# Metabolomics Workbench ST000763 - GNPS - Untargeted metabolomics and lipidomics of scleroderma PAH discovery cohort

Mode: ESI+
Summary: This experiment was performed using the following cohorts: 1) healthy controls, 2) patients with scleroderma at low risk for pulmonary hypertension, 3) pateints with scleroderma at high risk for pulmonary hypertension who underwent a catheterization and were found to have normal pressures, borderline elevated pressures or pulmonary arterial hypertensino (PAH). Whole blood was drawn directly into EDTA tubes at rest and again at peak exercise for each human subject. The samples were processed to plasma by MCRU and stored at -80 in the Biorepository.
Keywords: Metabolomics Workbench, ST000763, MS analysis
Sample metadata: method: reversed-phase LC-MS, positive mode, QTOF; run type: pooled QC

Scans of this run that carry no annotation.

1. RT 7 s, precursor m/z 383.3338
112.9201 ... 10
130.9321 ... 25
172.9454 ... 9
172.9803 ... 26
174.9225 ... 15
201.0523 ... 9
216.9739 ... 10
218.9282 ... 4
218.9444 ... 11
234.9752 ... 6
256.9633 ... 7
257.0029 ... 7
260.9558 ... 7
262.9019 ... 9
262.9441 ... 4
278.9704 ... 16
322.9668 ... 10
322.9927 ... 31
323.1023 ... 6
325.2772 ... 10
338.9924 ... 6
383.3296 ... 100

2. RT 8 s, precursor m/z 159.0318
54.9872 ... 26
71.9556 ... 3
98.9762 ... 100
99.9745 ... 8

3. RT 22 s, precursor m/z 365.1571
112.8947 ... 7
114.8919 ... 2
116.8900 ... 1
136.9416 ... 5
138.9372 ... 4
164.9387 ... 1
166.9489 ... 13
168.9471 ... 7
234.9205 ... 3
236.9225 ... 4
264.9335 ... 1
266.9139 ... 1
266.9299 ... 4
282.8889 ... 3
283.0029 ... 2
283.0760 ... 5
290.9358 ... 1
291.0543 ... 4
307.0144 ... 10
307.0324 ... 3
365.1592 ... 100

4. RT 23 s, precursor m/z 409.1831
112.8962 ... 6
114.8926 ... 12
136.9374 ... 3
138.9395 ... 1
168.9549 ... 1
210.8705 ... 3
212.8690 ... 5
212.9706 ... 2
226.9861 ... 2
226.9921 ... 1
228.9882 ... 3
234.9149 ... 3
268.8434 ... 1
308.8525 ... 5
308.9142 ... 1
310.8499 ... 22
310.9871 ... 1
311.0013 ... 2
326.9478 ... 1
349.0660 ... 1
409.1832 ... 100

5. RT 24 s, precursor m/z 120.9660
53.0021 ... 4
61.0659 ... 32
79.0747 ... 2
79.9914 ... 4
103.1108 ... 7
120.9626 ... 100

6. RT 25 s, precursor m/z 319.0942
94.9300 ... 3
136.9403 ... 55
138.9385 ... 100
218.9429 ... 21
220.9026 ... 3
220.9412 ... 44
234.9182 ... 4
236.9147 ... 25
274.9114 ... 7
319.0948 ... 44

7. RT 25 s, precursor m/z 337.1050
94.9263 ... 4
96.9261 ... 2
112.8965 ... 4
114.8939 ... 4
136.9405 ... 7
136.9716 ... 2
138.9383 ... 31
139.9486 ... 5
140.9396 ... 18
176.8756 ... 4
178.8665 ... 7
178.8778 ... 1
194.9064 ... 4
236.9145 ... 29
238.9117 ... 36
292.8806 ... 10
337.1065 ... 100

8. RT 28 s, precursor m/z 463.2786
136.9397 ... 4
235.1457 ... 3
283.0505 ... 37
343.0635 ... 7
365.0521 ... 8
380.2034 ... 4
381.0268 ... 4
403.0755 ... 2
419.0206 ... 4
446.1251 ... 6
463.2747 ... 100

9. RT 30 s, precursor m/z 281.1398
69.0379 ... 10
91.0583 ... 6
98.9749 ... 15
99.0473 ... 4
100.9783 ... 4
105.0686 ... 7
107.0858 ... 39
111.0446 ... 5
119.0468 ... 9
119.0846 ... 7
129.0536 ... 5
133.0632 ... 6
135.0804 ... 100
147.0653 ... 8
161.0000 ... 4
161.0340 ... 8
220.9682 ... 4
221.0111 ... 4
235.1761 ... 5
263.1324 ... 10
264.1281 ... 6
281.1433 ... 90

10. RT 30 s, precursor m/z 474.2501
59.0632 ... 2
88.0776 ... 15
88.1135 ... 10
105.0692 ... 1
387.1815 ... 5
411.9654 ... 1
415.2224 ... 1
420.9746 ... 1
474.2508 ... 100

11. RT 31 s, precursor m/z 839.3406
425.1368 ... 29
453.1679 ... 100
839.3403 ... 13

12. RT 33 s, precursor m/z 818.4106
119.0875 ... 12
281.1376 ... 6
387.1807 ... 27
404.2070 ... 15
415.2125 ... 100
432.2383 ... 49
818.4118 ... 23

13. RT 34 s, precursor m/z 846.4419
119.0867 ... 12
135.0815 ... 4
281.1398 ... 8
415.2118 ... 100
432.2386 ... 43
846.4409 ... 17

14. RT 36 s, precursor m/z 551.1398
453.1680 ... 100
491.1206 ... 3
551.1411 ... 20

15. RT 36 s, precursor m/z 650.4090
119.0870 ... 5
135.0751 ... 2
135.0845 ... 2
203.1407 ... 4
219.1768 ... 58
281.1317 ... 2
387.1798 ... 7
415.2140 ... 24
432.2300 ... 3
432.2477 ... 7
437.1907 ... 2
453.1533 ... 3
453.1805 ... 13
454.1625 ... 9
454.1788 ... 9
590.2025 ... 4
632.1565 ... 3
650.4060 ... 100

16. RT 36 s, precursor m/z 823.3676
409.1637 ... 17
437.1941 ... 100
823.3702 ... 25

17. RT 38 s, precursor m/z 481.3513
287.1410 ... 5
408.1077 ... 15
421.2174 ... 100
464.1918 ... 10

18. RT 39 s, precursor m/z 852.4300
437.1940 ... 100
438.1981 ... 97

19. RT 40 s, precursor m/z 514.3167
55.0579 ... 1
83.0873 ... 3
100.1137 ... 26
119.0866 ... 13
135.0808 ... 3
281.1397 ... 2
415.2125 ... 22
512.6851 ... 1
514.3171 ... 100

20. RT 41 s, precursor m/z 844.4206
119.0865 ... 15
135.0805 ... 3
263.1293 ... 5
279.1292 ... 9
281.1362 ... 5
395.1924 ... 4
413.1994 ... 19
415.2122 ... 100
430.1944 ... 3
430.2293 ... 16
432.2379 ... 50
437.1898 ... 3
844.4195 ... 18

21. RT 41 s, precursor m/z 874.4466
119.0860 ... 6
415.2119 ... 38
432.2356 ... 8
443.2086 ... 24
460.2697 ... 100
874.4356 ... 15

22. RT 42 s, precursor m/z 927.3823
453.1628 ... 15
513.1174 ... 5
513.1797 ... 100
867.3608 ... 27
927.3833 ... 49

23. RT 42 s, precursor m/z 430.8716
119.0854 ... 40
133.0634 ... 41
133.1004 ... 4
263.1276 ... 18
279.1208 ... 61
280.1238 ... 24
395.1855 ... 7
413.2115 ... 7
414.1991 ... 7
415.2147 ... 100

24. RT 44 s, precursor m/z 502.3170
70.0680 ... 4
88.0773 ... 100
88.1138 ... 91
119.0867 ... 44
135.0809 ... 11
281.1386 ... 7
415.2121 ... 86
500.6948 ... 3

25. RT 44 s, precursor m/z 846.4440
119.0865 ... 11
135.0815 ... 3
281.1393 ... 7
415.2120 ... 100
432.2387 ... 32
846.4416 ... 13

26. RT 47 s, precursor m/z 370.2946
83.0475 ... 2
85.0324 ... 15
107.0832 ... 3
134.0688 ... 2
135.0795 ... 8
175.0177 ... 4
191.1887 ... 5
258.0624 ... 8
313.1211 ... 23
314.1252 ... 35
328.0806 ... 5
335.2651 ... 10
370.2921 ... 100

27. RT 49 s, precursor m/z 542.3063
100.1131 ... 16
135.0757 ... 3
147.1158 ... 7
184.0714 ... 32
221.1395 ... 4
319.0969 ... 4
327.2069 ... 3
413.0590 ... 24
443.2055 ... 12
443.2445 ... 7
453.1510 ... 6
469.1136 ... 73
489.1349 ... 14
507.4123 ... 11
525.1816 ... 100

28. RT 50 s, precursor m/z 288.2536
83.0934 ... 4
95.0911 ... 4
109.1017 ... 6
116.0689 ... 16
137.1364 ... 4
153.1243 ... 7
191.1794 ... 2
227.2056 ... 7
235.2001 ... 3
253.2151 ... 39
271.2242 ... 4
271.2451 ... 7
288.2512 ... 100

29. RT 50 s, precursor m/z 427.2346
59.0638 ... 100
159.0835 ... 11

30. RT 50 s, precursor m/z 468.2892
100.1136 ... 18
133.0851 ... 1
165.0242 ... 1
184.0703 ... 15
331.1219 ... 3
395.0850 ... 3
395.1117 ... 1
415.3235 ... 3
433.3293 ... 2
451.1633 ... 23
468.2894 ... 100

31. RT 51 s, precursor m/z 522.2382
260.9955 ... 5
337.0268 ... 16
393.0855 ... 39
449.1515 ... 100
505.2028 ... 4
505.2250 ... 7
522.2384 ... 26

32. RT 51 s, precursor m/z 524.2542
175.0171 ... 3
321.0376 ... 4
331.1301 ... 10
377.0961 ... 8
387.1949 ... 10
395.1031 ... 22
433.1531 ... 6
433.1700 ... 3
451.1674 ... 100
507.2295 ... 9
524.2610 ... 16

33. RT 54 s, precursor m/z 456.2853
59.0633 ... 17
88.0766 ... 37
88.1111 ... 18
88.1202 ... 8
119.0821 ... 7
119.0932 ... 4
135.0799 ... 7
156.1423 ... 8
371.1694 ... 4
385.3163 ... 4
397.2006 ... 4
439.3484 ... 4
456.2884 ... 100

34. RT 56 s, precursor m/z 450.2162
119.0852 ... 16
135.0861 ... 12
239.0390 ... 4
337.0216 ... 6
337.0304 ... 6
338.0184 ... 10
349.1010 ... 14
393.0813 ... 9
393.1024 ... 3
394.0847 ... 46
433.1721 ... 100
450.2135 ... 37

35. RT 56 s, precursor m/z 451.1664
83.0481 ... 3
119.0897 ... 2
120.0929 ... 4
175.0115 ... 2
175.0175 ... 10
275.0709 ... 9
313.1228 ... 2
331.1309 ... 30
339.0402 ... 2
377.0960 ... 9
395.0721 ... 3
395.0989 ... 38
433.1578 ... 4
434.1609 ... 2
434.1830 ... 12
451.1651 ... 100

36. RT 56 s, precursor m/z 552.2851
175.0149 ... 5
331.1255 ... 25
331.1512 ... 13
377.0998 ... 47
395.0963 ... 80
433.1528 ... 29
451.1544 ... 100
454.1665 ... 15
535.4207 ... 16
552.2835 ... 45

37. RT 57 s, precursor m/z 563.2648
59.0636 ... 16
459.1732 ... 2
503.1856 ... 1
503.3008 ... 6
519.1178 ... 1
563.2686 ... 100

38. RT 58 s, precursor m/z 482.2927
100.1145 ... 35
426.1249 ... 27
429.3459 ... 6
447.3453 ... 22
465.3621 ... 41
482.2903 ... 100

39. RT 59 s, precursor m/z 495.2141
184.0701 ... 12
216.9470 ... 3
437.1795 ... 1
477.3128 ... 1
495.2149 ... 100

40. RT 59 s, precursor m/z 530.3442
74.0980 ... 5
88.0787 ... 4
88.1160 ... 7
101.1219 ... 2
116.1124 ... 3
119.0873 ... 1
134.0776 ... 2
261.1091 ... 1
309.1709 ... 3
382.1656 ... 2
425.2277 ... 4
443.2442 ... 4
470.0573 ... 1
473.1483 ... 3
474.1398 ... 1
474.1529 ... 7
477.4023 ... 1
513.4101 ... 2
530.3466 ... 100

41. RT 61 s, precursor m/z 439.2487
119.0850 ... 100
133.0651 ... 12
256.9860 ... 33
258.9480 ... 25
261.1068 ... 88
263.1210 ... 8
316.8970 ... 18
319.0010 ... 18
439.2468 ... 70

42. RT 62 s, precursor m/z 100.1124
53.0404 ... 4
55.0576 ... 100
83.0877 ... 78
100.1145 ... 84

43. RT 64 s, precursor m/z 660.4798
451.1762 ... 70
503.3099 ... 44
643.4751 ... 100

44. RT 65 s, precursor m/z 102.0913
58.0691 ... 7
60.0473 ... 87
60.0849 ... 8
74.1007 ... 5
102.0935 ... 100

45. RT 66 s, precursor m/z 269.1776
80.9710 ... 10
82.9777 ... 13
98.9851 ... 100
99.9900 ... 8
100.9885 ... 87
157.0531 ... 15
212.1105 ... 7
213.1050 ... 7
213.1169 ... 23
269.1757 ... 49

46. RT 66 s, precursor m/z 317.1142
256.9667 ... 100
282.2513 ... 64

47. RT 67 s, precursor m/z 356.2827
57.0772 ... 9
88.0796 ... 8
88.1126 ... 40
89.1137 ... 11
90.1147 ... 5
129.0725 ... 6
143.0899 ... 3
145.0979 ... 5
189.1281 ... 12
227.0487 ... 69
283.1171 ... 38
339.1676 ... 100
339.2302 ... 16

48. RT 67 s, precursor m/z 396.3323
89.0573 ... 13
133.0839 ... 5
239.1519 ... 37
361.2783 ... 27
379.3002 ... 100
396.3297 ... 56

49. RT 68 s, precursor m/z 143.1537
59.0631 ... 11
60.0477 ... 2
84.0844 ... 9
101.1105 ... 12
102.0934 ... 2
143.1573 ... 100

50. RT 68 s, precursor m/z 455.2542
59.0630 ... 68
455.2544 ... 100

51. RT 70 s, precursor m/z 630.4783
100.1127 ... 3
133.0866 ... 8
177.1114 ... 3
184.0735 ... 3
280.0141 ... 3
459.2813 ... 35
518.7454 ... 4
569.2143 ... 3
570.2233 ... 4
572.3279 ... 7
572.3570 ... 6
600.2852 ... 4
613.4593 ... 7
630.4756 ... 100

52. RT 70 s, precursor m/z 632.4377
100.1124 ... 34
119.0456 ... 4
119.0878 ... 9
265.1032 ... 5
267.1758 ... 10
366.2774 ... 100
399.1779 ... 17
477.1972 ... 5
512.1396 ... 4
533.2341 ... 5
533.2680 ... 13
570.1731 ... 5
573.1609 ... 5

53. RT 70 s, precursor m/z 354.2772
88.0776 ... 15
88.1142 ... 100
98.9846 ... 12
211.1112 ... 5
267.1752 ... 16
354.2791 ... 44

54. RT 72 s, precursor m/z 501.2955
59.0617 ... 22
59.0700 ... 3
119.0876 ... 1
433.1005 ... 5
501.2907 ... 100

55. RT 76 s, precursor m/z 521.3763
86.0983 ... 4
104.1082 ... 15
105.1103 ... 4
125.0003 ... 7
184.0738 ... 100
185.0771 ... 27
503.3316 ... 41

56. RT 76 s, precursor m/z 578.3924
184.0736 ... 15
502.3323 ... 6
520.3416 ... 100
578.3966 ... 12

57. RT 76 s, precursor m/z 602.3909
104.1083 ... 3
184.0735 ... 12
526.3387 ... 4
544.3397 ... 100
602.3910 ... 17

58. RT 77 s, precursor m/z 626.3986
104.1068 ... 4
113.0965 ... 4
184.0730 ... 12
461.2076 ... 4
527.2976 ... 4
550.3268 ... 8
566.3114 ... 4
568.3412 ... 100
626.4054 ... 34

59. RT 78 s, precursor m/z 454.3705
89.0654 ... 25
100.1143 ... 27
133.0888 ... 25
149.0188 ... 18
177.1115 ... 7
195.1242 ... 3
221.1203 ... 7
283.1770 ... 43
313.2729 ... 13
437.3449 ... 63
454.3755 ... 100

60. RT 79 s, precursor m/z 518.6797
88.1079 ... 3
88.1202 ... 10
100.1118 ... 20
104.1097 ... 4
146.9842 ... 16
184.0735 ... 42
313.2815 ... 40
455.1750 ... 9
455.1951 ... 21
459.2533 ... 100
487.7609 ... 5
501.3941 ... 24

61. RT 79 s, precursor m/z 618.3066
104.1081 ... 5
162.9466 ... 2
236.9771 ... 1
296.0505 ... 2
319.1949 ... 8
439.1889 ... 4
443.1876 ... 3
455.1965 ... 5
487.1735 ... 1
499.2034 ... 3
499.2284 ... 2
502.2572 ... 10
515.1400 ... 1
558.2921 ... 21
559.1511 ... 1
559.1757 ... 3
618.3101 ... 100

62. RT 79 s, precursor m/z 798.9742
104.1078 ... 4
455.1781 ... 1
502.3253 ... 6
520.3393 ... 1
539.3155 ... 10
542.3326 ... 1
796.4246 ... 2
798.9807 ... 100

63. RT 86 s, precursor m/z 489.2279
59.0590 ... 3
59.0659 ... 13
489.2303 ... 100
